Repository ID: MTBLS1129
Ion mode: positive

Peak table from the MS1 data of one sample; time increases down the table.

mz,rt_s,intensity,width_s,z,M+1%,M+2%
274.093,23,1.2e4,2,-,-,-
102.090,23,1.0e4,1,-,-,-
427.310,23,9.9e3,1,-,-,-
264.118,23,8.8e3,2,-,-,-
641.104,23,8.6e3,2,1,22,-
228.978,23,7.8e3,3,-,-,-
260.172,23,7.5e3,2,-,-,-
272.068,23,7.0e3,4,-,-,-
317.195,23,7.0e3,2,-,-,-
391.149,23,7.0e3,2,-,-,-
814.292,23,6.2e3,2,-,-,-
138.054,23,6.0e3,2,-,-,-
359.201,23,5.0e3,2,-,-,-
383.999,23,4.3e3,3,-,-,-
830.200,23,4.0e3,2,-,-,-
808.253,23,3.8e3,2,-,-,-
324.059,23,2.6e4,1,-,-,-
867.243,23,1.9e4,2,1,26,14
346.042,23,1.8e4,2,-,-,-
369.251,23,1.6e4,2,1,21,-
353.094,23,1.0e4,6,2,29,-
851.270,23,1.0e4,2,-,-,-
329.194,23,9.6e3,2,1,20,-
803.161,23,7.3e3,2,-,-,-
361.185,23,6.2e3,2,-,-,-
272.173,23,5.9e3,2,-,-,-
301.044,23,5.6e3,2,-,-,-
374.217,23,5.1e3,2,-,-,-
333.146,23,4.9e3,2,-,-,-
201.087,23,4.2e3,2,-,-,-
127.031,23,4.1e3,2,-,-,-
399.973,23,4.1e3,3,-,-,-
442.969,23,4.0e3,8,-,-,-
112.050,24,2.6e4,2,-,-,-
228.081,24,2.6e4,1,-,-,-
176.127,24,2.5e4,2,-,-,-
363.004,24,1.9e4,2,-,-,-
371.113,24,1.8e4,1,-,-,-
347.027,24,1.8e4,2,-,-,-
499.120,24,1.8e4,1,1,20,-
152.056,24,1.7e4,2,-,-,-
386.031,24,1.4e4,2,-,-,-
170.073,24,1.1e4,2,-,-,-
187.109,24,1.1e4,2,-,-,-
330.061,24,1.0e4,1,-,-,-
402.024,24,9.9e3,2,-,-,-
370.054,24,9.9e3,2,-,-,-
125.070,24,9.8e3,2,-,-,-
314.081,24,8.2e3,3,-,-,-
238.039,24,8.0e3,2,-,-,-
304.162,24,7.7e3,2,-,-,-
139.086,24,7.7e3,1,-,-,-
325.050,24,7.5e3,3,-,-,-
416.228,24,7.2e3,2,-,-,-
343.209,24,7.2e3,1,-,-,-
360.225,24,6.9e3,2,-,-,-
88.020,24,6.4e3,2,-,-,-
385.129,24,5.9e3,2,-,-,-
361.181,24,5.7e3,3,-,-,-
537.077,24,5.3e3,1,-,-,-
373.218,24,5.1e3,2,-,-,-
282.119,24,4.5e3,2,-,-,-
194.048,24,4.4e3,2,-,-,-
178.087,24,4.4e3,2,-,-,-
386.238,24,4.3e3,1,-,-,-
332.885,24,4.2e3,3,-,-,-
400.955,24,4.2e3,2,-,-,-
430.237,24,3.9e3,3,-,-,-
173.091,24,3.7e3,2,-,-,-
484.280,24,3.6e3,2,-,-,-
363.190,24,3.5e3,2,-,-,-
400.233,24,3.3e3,1,-,-,-
441.112,24,3.3e3,2,-,-,-
331.207,24,3.3e3,2,-,-,-
334.126,24,3.2e3,2,-,-,-
172.132,24,1.7e4,2,-,-,-
166.086,24,1.6e4,2,-,-,-
405.210,24,1.3e4,3,1,22,-
192.160,24,6.3e3,2,-,-,-
234.908,24,5.8e3,6,-,-,-
306.131,24,4.7e3,2,-,-,-
384.983,24,4.0e3,2,-,-,-
515.149,24,3.7e3,2,2,43,-
192.032,24,2.6e4,2,1,8,-
145.048,24,1.8e4,2,-,-,-
275.933,24,8.6e3,6,-,-,-
100.021,24,4.5e3,3,-,-,-
259.958,24,3.4e3,4,-,-,-
193.930,25,1.1e4,9,-,-,-
261.948,25,9.0e3,7,-,-,-
275.936,25,7.9e3,3,-,-,-
207.986,25,4.5e3,10,-,-,-
161.979,25,9.7e3,8,1,19,-
344.033,25,4.8e3,4,-,-,-
279.958,25,3.4e3,5,-,-,-
613.162,25,3.3e3,2,-,-,-
277.035,25,6.1e3,2,-,-,-
103.001,25,4.8e3,7,-,-,-
307.085,26,5.4e3,7,-,-,-
220.968,26,4.1e3,6,-,-,-
163.970,26,9.5e3,8,-,-,-
296.066,26,7.0e3,6,-,-,-
229.155,26,6.3e3,3,-,-,-
316.996,26,5.7e3,7,-,-,-
154.941,26,3.4e3,4,-,-,-
204.995,26,2.6e4,8,-,-,-
229.152,26,6.4e3,4,-,-,-
189.018,26,6.3e3,8,-,-,-
179.990,27,5.9e3,9,-,-,-
292.199,27,5.5e3,4,-,-,-
668.028,27,3.5e3,6,-,-,-
188.175,27,5.9e3,3,-,-,-
272.065,27,4.0e3,5,-,-,-
223.962,27,5.0e3,3,-,-,-
195.968,27,2.3e4,9,-,-,-
646.040,27,1.2e4,10,-,-,-
630.075,27,4.2e3,8,-,-,-
218.983,28,1.2e4,8,-,-,-
270.952,28,5.8e3,3,-,-,-
172.975,28,3.7e3,5,-,-,-
112.006,28,6.7e3,6,-,-,-
297.992,28,4.0e3,3,-,-,-
223.005,29,6.3e3,8,-,-,-
173.522,29,5.3e3,4,-,-,-
346.043,30,2.0e4,3,-,-,-
218.151,30,4.3e3,12,-,-,-
128.950,30,1.5e4,8,-,-,-
362.996,30,1.3e4,2,-,-,-
325.045,30,6.2e3,4,-,-,-
460.970,30,5.6e3,4,-,-,-
488.009,30,4.2e3,2,-,-,-
444.019,30,4.1e3,3,-,-,-
347.027,30,1.4e4,3,-,-,-
156.041,30,1.1e4,6,-,-,-
381.002,30,6.9e3,3,-,-,-
404.020,30,6.0e3,4,-,-,-
277.032,30,5.7e3,3,-,-,-
422.030,30,3.4e3,3,-,-,-
247.044,31,2.0e4,2,-,-,-
123.040,31,4.5e3,6,-,-,-
167.012,31,3.9e3,8,-,-,-
192.032,31,2.4e4,3,-,-,-
188.127,31,6.8e3,4,-,-,-
141.000,31,2.0e4,1,-,-,-
88.022,31,1.3e4,2,-,-,-
280.095,31,9.3e3,2,-,-,-
199.187,31,4.4e3,39,-,-,-
125.070,32,7.4e3,3,-,-,-
154.990,32,4.5e3,5,-,-,-
151.035,32,3.7e3,7,-,-,-
258.943,32,3.5e3,1,-,-,-
182.985,32,3.4e3,6,-,-,-
327.056,32,8.5e3,2,-,-,-
279.092,32,6.8e3,9,-,-,-
202.038,32,6.4e3,2,-,-,-
196.986,32,1.0e4,2,-,-,-
263.012,32,8.5e3,2,-,-,-
434.119,32,5.7e3,2,2,34,-
517.256,32,5.0e3,2,-,-,-
203.142,33,2.5e4,2,-,-,-
112.050,33,2.5e4,2,-,-,-
277.032,33,1.8e4,3,-,-,-
515.143,33,1.5e4,2,2,41,-
371.113,33,1.5e4,2,-,-,-
172.132,33,1.3e4,2,-,-,-
596.171,33,1.0e4,2,2,47,-
304.160,33,7.8e3,2,-,-,-
499.117,33,7.3e3,4,1,20,-
361.179,33,5.3e3,2,-,-,-
192.158,33,4.9e3,2,-,-,-
606.115,33,4.4e3,2,-,-,-
368.990,33,4.1e3,2,-,-,-
210.019,33,3.9e3,1,-,-,-
176.126,33,3.9e3,2,-,-,-
324.058,33,1.2e4,2,-,-,-
402.018,33,1.0e4,2,-,-,-
370.051,33,6.1e3,2,-,-,-
259.134,33,5.8e3,2,-,-,-
287.980,33,5.3e3,3,-,-,-
499.984,33,4.6e3,3,-,-,-
177.026,33,3.2e3,6,-,-,-
128.986,33,2.1e4,2,-,-,-
236.070,33,1.4e4,4,-,-,-
166.084,33,9.7e3,2,-,-,-
155.030,33,7.9e3,2,-,-,-
154.034,33,7.7e3,3,-,-,-
316.989,33,6.1e3,3,-,-,-
405.199,33,5.0e3,1,-,-,-
293.070,33,4.8e3,3,-,-,-
146.995,33,4.5e3,3,-,-,-
210.983,33,4.2e3,3,-,-,-
387.005,33,3.8e3,2,-,-,-
101.007,33,3.3e3,2,-,-,-
170.012,34,2.7e4,3,1,5,-
173.011,34,8.5e3,3,-,-,-
244.971,34,4.9e3,3,-,-,-
238.027,34,4.7e3,2,-,-,-
252.051,34,4.5e3,3,-,-,-
185.029,34,3.8e3,2,-,-,-
127.503,34,3.3e3,4,-,-,-
